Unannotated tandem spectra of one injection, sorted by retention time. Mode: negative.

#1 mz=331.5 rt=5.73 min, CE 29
strong (>30%): 313.3
medium (5-30%): 314.3 331.3

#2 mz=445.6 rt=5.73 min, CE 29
strong (>30%): 313.3 415.5
medium (5-30%): 314.3 331.3 427.4 416.4 191.0 295.3 428.5
weak (<5%): 332.3

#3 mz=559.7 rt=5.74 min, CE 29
strong (>30%): 427.5 428.5

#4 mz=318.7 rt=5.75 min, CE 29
strong (>30%): 318.6 298.4
medium (5-30%): 299.3 297.3
weak (<5%): 285.5 289.3

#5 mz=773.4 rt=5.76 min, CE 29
strong (>30%): 277.2
medium (5-30%): 641.7 513.3
weak (<5%): 537.4

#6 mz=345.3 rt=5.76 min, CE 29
strong (>30%): 313.2
medium (5-30%): 331.2 314.3 332.3

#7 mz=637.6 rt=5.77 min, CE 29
strong (>30%): 318.5 317.5
medium (5-30%): 505.3 506.4
weak (<5%): 339.5

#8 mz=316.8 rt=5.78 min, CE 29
strong (>30%): 297.6
medium (5-30%): 231.1 296.5 285.3 193.1 298.5
weak (<5%): 229.2 303.1

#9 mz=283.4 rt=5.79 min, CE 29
strong (>30%): 283.3 265.3
medium (5-30%): 266.2
weak (<5%): 239.1 237.9

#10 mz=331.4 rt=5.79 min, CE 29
strong (>30%): 313.4
medium (5-30%): 331.3 314.3

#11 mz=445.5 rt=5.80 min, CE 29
strong (>30%): 313.3 415.4
medium (5-30%): 314.4 331.3 427.5 416.3 191.0 295.3
weak (<5%): 428.5 332.3

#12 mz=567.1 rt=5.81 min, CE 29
strong (>30%): 283.2

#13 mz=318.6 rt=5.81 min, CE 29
strong (>30%): 318.5 298.6 285.2
medium (5-30%): 299.4 303.1 297.5 286.3 304.2 287.3 309.2 301.2
weak (<5%): 259.0 215.0 257.1 300.2

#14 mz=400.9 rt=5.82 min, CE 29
strong (>30%): 283.2 383.3
medium (5-30%): 400.9 357.3 311.3 384.5 217.8 280.1 385.4 269.0 386.4 398.5 327.3 339.5 340.2 328.3 372.6
weak (<5%): 359.3

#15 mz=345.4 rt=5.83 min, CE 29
strong (>30%): 313.3
medium (5-30%): 331.3 314.3 332.3

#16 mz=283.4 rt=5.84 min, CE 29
strong (>30%): 283.1 265.3
medium (5-30%): 266.2

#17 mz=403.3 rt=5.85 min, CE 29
strong (>30%): 387.3 313.3
medium (5-30%): 388.3 331.2 314.3 149.0

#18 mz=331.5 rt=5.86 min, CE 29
strong (>30%): 313.3
medium (5-30%): 314.2 331.2

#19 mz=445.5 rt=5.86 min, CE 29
strong (>30%): 313.3 415.4
medium (5-30%): 314.3 331.3 427.5 416.4 191.0 428.5 295.3
weak (<5%): 332.4

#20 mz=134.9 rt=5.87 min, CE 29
strong (>30%): 134.9
medium (5-30%): 116.9 90.9 102.8
weak (<5%): 115.8 90.0 103.8 86.8 106.8 114.9 74.7 101.7 105.8 88.9

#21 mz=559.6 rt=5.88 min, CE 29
strong (>30%): 427.3 428.4

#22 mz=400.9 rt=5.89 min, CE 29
strong (>30%): 357.2 283.4 400.8 382.8 312.5 383.5 280.0 311.5 255.4 369.1 235.1
medium (5-30%): 269.0 265.2 329.2 199.1 386.4 358.5 371.1

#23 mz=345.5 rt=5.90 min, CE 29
strong (>30%): 313.3
medium (5-30%): 331.3 314.3 332.4

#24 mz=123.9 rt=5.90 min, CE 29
strong (>30%): 123.8 90.8
medium (5-30%): 61.8 79.7
weak (<5%): 104.9 59.9

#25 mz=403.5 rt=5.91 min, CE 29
strong (>30%): 387.4 313.3
medium (5-30%): 388.4 314.3 331.4 148.8

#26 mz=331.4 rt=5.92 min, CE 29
strong (>30%): 313.2
medium (5-30%): 314.3 331.2

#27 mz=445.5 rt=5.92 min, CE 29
strong (>30%): 313.2 415.4
medium (5-30%): 314.3 331.3 427.5 416.5 190.9 295.2
weak (<5%): 428.6 332.3

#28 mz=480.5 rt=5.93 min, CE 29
strong (>30%): 409.4 424.3
medium (5-30%): 410.5 425.3 423.5 408.4
weak (<5%): 437.4

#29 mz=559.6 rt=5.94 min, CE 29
strong (>30%): 427.5 428.5

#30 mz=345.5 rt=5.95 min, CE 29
strong (>30%): 313.2
medium (5-30%): 331.2 314.2 332.2

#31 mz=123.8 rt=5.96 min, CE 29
strong (>30%): 123.8
medium (5-30%): 90.7 79.7 61.7 59.8 105.0

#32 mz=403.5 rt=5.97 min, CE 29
strong (>30%): 387.4 313.4
medium (5-30%): 388.3 331.4 314.4 148.9

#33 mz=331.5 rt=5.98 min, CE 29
strong (>30%): 313.3
medium (5-30%): 314.3 331.4

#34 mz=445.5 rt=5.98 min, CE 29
strong (>30%): 313.3 415.3
medium (5-30%): 314.3 427.5 331.4 416.4 191.1 295.2 428.5
weak (<5%): 332.4

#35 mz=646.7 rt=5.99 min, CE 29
strong (>30%): 627.6 616.7 390.4 628.6 365.4
medium (5-30%): 617.8 364.3 629.7 614.6 391.4 263.2 392.4 406.5 366.4 598.7 615.7 347.4 367.3

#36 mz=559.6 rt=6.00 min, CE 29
strong (>30%): 427.5 428.5

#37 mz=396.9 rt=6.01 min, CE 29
strong (>30%): 255.2 366.4 351.3 379.4 367.4 365.5
medium (5-30%): 335.3 378.4 352.2 377.2 369.2 349.7 341.3 353.4 380.5 279.2 354.4 277.3

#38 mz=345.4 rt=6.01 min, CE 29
strong (>30%): 313.4
medium (5-30%): 331.3 314.4 332.3

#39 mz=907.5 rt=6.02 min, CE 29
strong (>30%): 657.2 379.1 629.2 397.1 675.4 647.3
medium (5-30%): 277.2 415.3 287.2
weak (<5%): 305.2 613.4

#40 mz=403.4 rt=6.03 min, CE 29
strong (>30%): 387.3 313.3 388.3
medium (5-30%): 314.3 331.2 148.8
weak (<5%): 332.3

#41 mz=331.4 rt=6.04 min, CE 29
strong (>30%): 313.3
medium (5-30%): 331.3 314.3

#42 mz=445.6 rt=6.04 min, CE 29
strong (>30%): 313.3 415.5
medium (5-30%): 314.2 331.2 427.4 416.4 191.0 428.4 295.4
weak (<5%): 332.3

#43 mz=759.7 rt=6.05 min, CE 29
strong (>30%): 627.8 628.7

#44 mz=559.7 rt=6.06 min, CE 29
strong (>30%): 427.4 428.5

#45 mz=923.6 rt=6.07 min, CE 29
strong (>30%): 893.6 894.6 541.2
medium (5-30%): 483.2 891.6 614.5 468.4 555.4 597.4 613.6 484.3
weak (<5%): 615.5 890.9

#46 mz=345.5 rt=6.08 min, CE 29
strong (>30%): 313.4
medium (5-30%): 331.4 314.4 332.3

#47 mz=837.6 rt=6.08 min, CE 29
strong (>30%): 559.4
medium (5-30%): 560.4

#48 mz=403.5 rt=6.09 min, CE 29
strong (>30%): 387.3 313.4 388.4
medium (5-30%): 314.3 331.4 148.9

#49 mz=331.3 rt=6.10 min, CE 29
strong (>30%): 313.3
medium (5-30%): 314.3 331.3

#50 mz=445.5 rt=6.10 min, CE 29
strong (>30%): 313.3 415.4
medium (5-30%): 314.3 331.3 427.4 416.5 191.1 428.4
weak (<5%): 295.4 332.3

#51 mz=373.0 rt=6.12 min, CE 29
strong (>30%): 341.3
medium (5-30%): 359.3 342.3 355.5 331.2 373.3 255.3
weak (<5%): 354.6 356.3

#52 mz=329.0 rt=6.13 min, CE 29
strong (>30%): 311.3
medium (5-30%): 312.4 310.6 297.3 329.3
weak (<5%): 293.3

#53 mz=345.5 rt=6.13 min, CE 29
strong (>30%): 313.3
medium (5-30%): 331.3 314.2 332.2

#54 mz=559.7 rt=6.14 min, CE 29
strong (>30%): 427.4 428.4

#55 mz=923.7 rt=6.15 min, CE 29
strong (>30%): 893.6 894.6 541.2
medium (5-30%): 483.3 891.5 614.4 468.2 484.3 597.4 555.4
weak (<5%): 615.4 613.4 469.5

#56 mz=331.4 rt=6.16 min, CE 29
strong (>30%): 313.2
medium (5-30%): 331.2 314.2

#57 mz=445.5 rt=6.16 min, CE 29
strong (>30%): 313.3 415.4
medium (5-30%): 314.4 331.3 427.4 416.5 191.0 295.4
weak (<5%): 428.5

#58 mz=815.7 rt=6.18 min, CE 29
strong (>30%): 537.4 559.4
medium (5-30%): 538.5 560.5

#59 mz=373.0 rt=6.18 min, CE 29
strong (>30%): 341.3
medium (5-30%): 359.3 342.4 355.3 360.4 331.3 356.2 354.3
weak (<5%): 373.2

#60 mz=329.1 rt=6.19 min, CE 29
strong (>30%): 311.3
medium (5-30%): 312.2 293.2 255.3 283.5
weak (<5%): 310.0 297.2 329.4

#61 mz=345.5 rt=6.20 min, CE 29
strong (>30%): 313.2
medium (5-30%): 331.2 314.2 332.3

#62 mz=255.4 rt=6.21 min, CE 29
strong (>30%): 255.3
medium (5-30%): 237.2

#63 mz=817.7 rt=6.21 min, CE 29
strong (>30%): 537.5 559.4 560.5 538.4
medium (5-30%): 815.7 561.4 539.4

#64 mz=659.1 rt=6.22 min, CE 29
strong (>30%): 255.2
medium (5-30%): 627.7

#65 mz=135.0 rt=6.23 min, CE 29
strong (>30%): 134.8 90.8
medium (5-30%): 116.8
weak (<5%): 102.8 115.8

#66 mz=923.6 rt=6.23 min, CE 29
strong (>30%): 893.7 894.7 541.3
medium (5-30%): 483.2 891.4 614.3 468.4 597.3 484.2 613.3 615.4
weak (<5%): 469.4

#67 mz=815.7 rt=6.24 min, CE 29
strong (>30%): 559.4 537.4
medium (5-30%): 560.5 538.5

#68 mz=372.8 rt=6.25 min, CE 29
strong (>30%): 341.2 359.4
medium (5-30%): 355.3 331.4

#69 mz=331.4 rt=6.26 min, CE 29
strong (>30%): 313.3
medium (5-30%): 331.3 314.3

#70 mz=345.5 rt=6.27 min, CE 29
strong (>30%): 313.3
medium (5-30%): 331.2 314.4 332.3

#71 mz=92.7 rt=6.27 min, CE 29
strong (>30%): 92.9
medium (5-30%): 91.9

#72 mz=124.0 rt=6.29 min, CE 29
strong (>30%): 123.8 61.7 79.8
medium (5-30%): 90.8 79.0 104.9 96.9 59.9
weak (<5%): 91.9 103.9

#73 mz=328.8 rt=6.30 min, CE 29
strong (>30%): 283.9 310.3 284.7 311.2 288.7 293.2 277.4 297.2
medium (5-30%): 235.1 185.2 246.4 306.5 286.0 115.1 307.6 255.3 328.8 229.0

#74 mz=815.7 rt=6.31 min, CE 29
strong (>30%): 559.4 537.4
medium (5-30%): 538.4 560.4

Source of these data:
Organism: Nicotiana tabacum
Material: leaf
Strain: White Burley
Method: LC-MS negative ion mode, Thermo LTQ
Project: M-CMV infected Nicotiana tabacum
Repository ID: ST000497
